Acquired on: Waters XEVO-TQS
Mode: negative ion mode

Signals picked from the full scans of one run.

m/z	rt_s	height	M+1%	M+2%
195.709	210	3.5e7	47	-
136.986	210	4.1e6	-	-
219.583	210	2.8e6	-	-
158.400	210	2.6e6	-	-
261.946	210	2.4e6	-	-
201.428	212	4.3e6	-	-
193.514	212	3.3e6	-	-
162.125	212	3.2e6	-	-
193.714	212	2.7e6	-	-
197.837	214	4.0e7	-	-
197.504	214	3.9e7	-	-
197.704	214	3.8e7	52	-
197.571	214	3.7e7	-	-
197.637	214	3.7e7	-	-
197.438	214	3.5e7	-	-
197.371	214	3.3e7	-	-
197.305	214	3.2e7	-	-
195.642	214	3.0e7	-	-
195.576	214	2.9e7	-	-
195.310	214	2.6e7	-	-
195.243	214	2.3e7	-	-
199.699	214	1.8e7	57	-
199.766	214	1.8e7	35	-
199.566	214	1.8e7	-	-
199.433	214	1.6e7	-	-
199.300	214	1.6e7	-	-
160.196	214	1.4e7	-	-
259.286	214	7.5e6	-	-
195.110	214	5.6e6	-	-
201.827	214	4.9e6	-	-
201.362	214	4.4e6	-	-
160.130	214	3.7e6	-	-
199.100	214	3.1e6	-	-
198.236	214	2.9e6	57	-
197.770	216	4.0e7	-	-
197.970	216	3.5e7	-	-
195.509	216	3.1e7	-	-
195.908	216	2.9e7	-	-
195.376	216	2.8e7	-	-
195.975	216	2.3e7	-	-
199.366	216	1.8e7	-	-
199.898	216	1.6e7	-	-
199.965	216	1.4e7	-	-
199.167	216	1.2e7	-	-
196.108	216	8.3e6	18	-
164.253	216	6.6e6	-	-
259.885	216	6.4e6	30	-
201.694	216	5.3e6	-	-
163.189	216	4.2e6	-	-
201.295	216	3.9e6	-	-
261.348	216	3.1e6	-	-
160.462	218	2.5e7	-	-
162.923	218	2.5e7	-	-
201.561	218	4.6e6	-	-
261.481	218	2.9e6	-	-
261.414	218	2.8e6	-	-
261.614	218	2.4e6	-	-
160.795	220	2.8e7	32	-
160.928	220	2.6e7	-	-
257.557	220	1.6e7	-	-
257.690	220	1.4e7	58	-
259.485	220	7.4e6	-	-
255.163	220	5.3e6	-	-
201.894	220	4.1e6	-	-
261.547	220	2.6e6	-	-
160.529	222	2.6e7	-	-
162.723	222	2.5e7	-	-
162.657	222	2.4e7	-	-
162.790	222	2.4e7	42	-
162.989	222	1.9e7	-	-
163.056	222	1.7e7	-	-
162.191	222	1.2e7	-	-
164.918	222	9.3e6	-	-
259.552	222	9.2e6	-	-
259.685	222	8.1e6	63	-
160.595	224	2.8e7	-	-
160.728	224	2.6e7	-	-
160.861	224	2.5e7	-	-
162.258	224	1.9e7	-	-
257.623	224	1.5e7	72	-
257.889	224	1.5e7	-	-
255.429	224	1.3e7	-	-
257.357	224	1.3e7	-	-
257.823	224	1.3e7	30	-
255.628	224	1.2e7	-	-
257.291	224	1.2e7	-	-
255.562	224	1.1e7	-	-
255.229	224	8.5e6	-	-
259.752	224	8.1e6	41	-
259.419	224	7.8e6	-	-
259.352	224	7.0e6	-	-
257.091	224	3.6e6	-	-
256.160	224	2.9e6	-	-
261.680	224	2.9e6	-	-
219.716	224	2.7e6	-	-
259.086	224	2.6e6	-	-
193.315	224	2.3e6	-	-
221.712	224	2.3e6	-	-
195.775	226	3.2e7	-	-
197.238	226	3.1e7	-	-
195.443	226	2.8e7	-	-
160.662	226	2.6e7	-	-
162.856	226	2.6e7	-	-
197.172	226	2.5e7	-	-
162.524	226	2.5e7	-	-
162.324	226	2.2e7	-	-
195.177	226	1.9e7	-	-
199.632	226	1.8e7	-	-
199.832	226	1.8e7	-	-
199.499	226	1.7e7	-	-
257.424	226	1.4e7	-	-
161.061	226	1.4e7	-	-
255.362	226	9.4e6	-	-
259.618	226	9.3e6	65	-
259.818	226	7.9e6	27	-
259.219	226	5.3e6	-	-
259.153	226	4.9e6	-	-
201.761	226	4.6e6	46	-
193.581	226	3.9e6	-	-
202.027	226	3.1e6	-	-
261.281	226	3.0e6	-	-
221.579	226	2.9e6	-	-
197.903	228	3.4e7	-	-
197.105	228	6.3e6	-	-
196.174	228	5.2e6	-	-
201.495	228	5.1e6	-	-
201.960	228	4.5e6	-	-
158.600	228	3.7e6	-	-
220.049	228	2.8e6	-	-
219.916	228	2.7e6	-	-
261.880	228	2.7e6	-	-
221.379	228	2.6e6	-	-
221.645	228	2.6e6	-	-
178.817	228	2.3e6	-	-
98.880	230	4.0e6	-	-
261.747	230	3.2e6	-	-
255.695	232	1.3e7	52	-
255.495	232	1.2e7	-	-
221.778	232	3.0e6	-	-
219.983	232	3.0e6	-	-
219.650	232	2.8e6	-	-
257.756	234	1.4e7	-	-
255.296	234	1.0e7	-	-
255.894	234	1.0e7	-	-
158.799	234	3.6e6	-	-
193.847	234	2.7e6	-	-
219.783	236	2.4e6	66	-
160.396	238	2.4e7	-	-
160.329	238	2.4e7	-	-
162.457	238	2.3e7	-	-
160.263	238	2.0e7	-	-
164.186	238	4.5e6	-	-
161.194	238	3.8e6	-	-
158.666	238	3.0e6	-	-
158.932	240	3.8e6	-	-
158.467	240	3.1e6	-	-
128.474	254	2.9e6	-	-
128.873	254	2.8e6	-	-
128.939	254	2.5e6	-	-
128.607	256	2.7e6	-	-
128.540	256	2.6e6	-	-
129.006	258	2.5e6	-	-
129.006	268	3.2e6	-	-
129.072	268	2.7e6	-	-
129.139	268	2.5e6	-	-
128.939	270	4.9e6	-	-
128.806	270	4.1e6	-	-
128.540	270	3.7e6	-	-
128.740	270	2.9e6	-	-
128.673	270	2.8e6	-	-
296.860	270	2.8e6	-	-
297.060	270	2.7e6	-	-
128.873	270	2.7e6	-	-
296.794	270	2.6e6	32	-
380.455	272	2.9e6	57	-
134.792	288	2.6e6	-	-
421.754	290	2.4e6	-	-
134.459	296	2.3e6	-	-
421.820	298	2.7e6	-	-
422.219	304	2.6e6	63	-
421.887	312	3.1e6	-	-
134.991	316	2.7e6	-	-
132.730	340	2.9e6	-	-
134.725	346	2.4e6	-	-
422.020	346	2.3e6	-	-
134.858	420	3.0e6	-	-
421.621	428	2.6e6	-	-
162.923	703	2.3e6	-	-
422.020	777	2.9e6	105	-
422.086	777	2.4e6	93	-
421.820	777	2.3e6	118	-
449.885	780	3.5e6	54	-
449.951	780	3.3e6	-	-
421.953	782	3.3e6	95	-
421.887	782	3.0e6	93	-
162.590	788	1.1e7	-	-
161.061	790	6.8e6	-	-
160.728	792	1.1e7	-	-
160.994	792	8.7e6	-	-
160.263	792	8.2e6	-	-
161.127	792	4.3e6	-	-
163.122	792	4.1e6	-	-
162.856	794	1.1e7	-	-
162.391	794	9.9e6	-	-
162.191	794	6.4e6	-	-
164.186	794	2.4e6	-	-
160.928	796	1.0e7	-	-
162.923	796	9.4e6	-	-
164.452	796	4.7e6	-	-
162.524	798	1.2e7	-	-
160.396	798	1.2e7	-	-
160.462	798	1.1e7	-	-
162.790	798	1.1e7	-	-
160.329	798	9.4e6	-	-
162.258	798	8.7e6	-	-
162.989	798	8.3e6	-	-
160.861	800	1.1e7	19	-
162.723	800	1.1e7	48	-
162.657	800	1.1e7	-	-
162.457	800	1.0e7	-	-
163.189	800	3.1e6	-	-
160.662	802	1.1e7	-	-
164.319	802	3.9e6	-	-
160.595	804	1.1e7	-	-
162.324	804	1.0e7	-	-
199.632	804	7.5e6	-	-
196.041	804	4.8e6	-	-
201.428	804	2.4e6	-	-
160.529	806	1.2e7	-	-
197.770	806	1.0e7	-	-
197.837	806	9.6e6	-	-
195.243	806	7.4e6	-	-
195.642	808	9.3e6	-	-
195.775	808	9.1e6	-	-
195.509	810	1.0e7	-	-
160.795	810	9.6e6	-	-
195.908	810	8.6e6	-	-
199.433	810	5.9e6	-	-
199.366	810	5.2e6	-	-
199.167	810	4.0e6	-	-
201.894	810	2.5e6	-	-
197.504	812	1.3e7	-	-
197.172	812	7.0e6	-	-
199.499	812	6.4e6	-	-
199.699	812	5.9e6	59	-
199.898	812	5.9e6	-	-
199.300	812	4.8e6	-	-
197.704	814	1.1e7	59	-
195.376	814	8.6e6	-	-
160.196	814	5.3e6	-	-
164.253	814	3.0e6	-	-
255.894	814	3.0e6	-	-
201.628	814	2.4e6	-	-
197.571	816	1.0e7	-	-
197.305	816	9.0e6	-	-
195.842	816	8.9e6	-	-
259.685	816	4.8e6	49	-
201.827	816	2.5e6	-	-
255.229	816	2.3e6	-	-
195.576	818	1.1e7	-	-
197.371	818	1.0e7	-	-
197.438	818	9.8e6	-	-
195.310	818	9.3e6	-	-
197.903	818	8.7e6	-	-
195.709	818	8.6e6	-	-
197.238	818	8.4e6	-	-
195.443	818	7.7e6	-	-
197.970	818	7.4e6	-	-
199.766	818	6.3e6	-	-
257.756	818	5.0e6	-	-
199.233	818	4.6e6	-	-
199.965	818	4.1e6	-	-
257.557	820	5.6e6	-	-
198.103	820	3.7e6	-	-
258.022	820	3.5e6	-	-
259.286	820	2.4e6	-	-
259.552	822	4.5e6	63	-
197.637	824	1.1e7	-	-
195.177	824	5.7e6	-	-
259.752	824	3.3e6	-	-
199.566	826	6.1e6	-	-
199.832	826	5.7e6	-	-
257.956	826	3.9e6	-	-
259.618	826	3.4e6	-	-
259.818	826	3.3e6	-	-
195.110	826	3.2e6	-	-
255.961	826	3.1e6	-	-
257.291	828	5.0e6	-	-
259.352	830	3.3e6	-	-
196.108	830	3.0e6	-	-
257.889	832	7.0e6	-	-
255.695	832	3.4e6	-	-
195.975	834	6.8e6	-	-
257.224	834	5.3e6	-	-
255.429	834	4.3e6	-	-
257.490	834	4.2e6	-	-
257.158	834	3.5e6	-	-
257.823	836	5.4e6	-	-
257.357	836	4.7e6	-	-
255.362	836	3.6e6	-	-
259.419	836	3.6e6	-	-
255.562	836	3.4e6	-	-
255.628	836	3.3e6	-	-
257.424	838	6.3e6	-	-
257.690	838	5.2e6	-	-
257.623	838	4.1e6	-	-
255.828	838	3.6e6	-	-
255.296	838	2.9e6	-	-
255.761	842	4.7e6	-	-
255.495	842	3.3e6	-	-
259.153	842	2.7e6	-	-
259.485	844	3.1e6	-	-
422.219	852	2.5e6	-	-
256.027	852	2.5e6	-	-
178.684	858	3.7e6	-	-
178.750	860	3.2e6	-	-
179.149	864	2.5e6	-	-
61.705	874	2.9e6	-	-
150.952	878	2.7e6	-	-
165.317	880	2.7e6	-	-
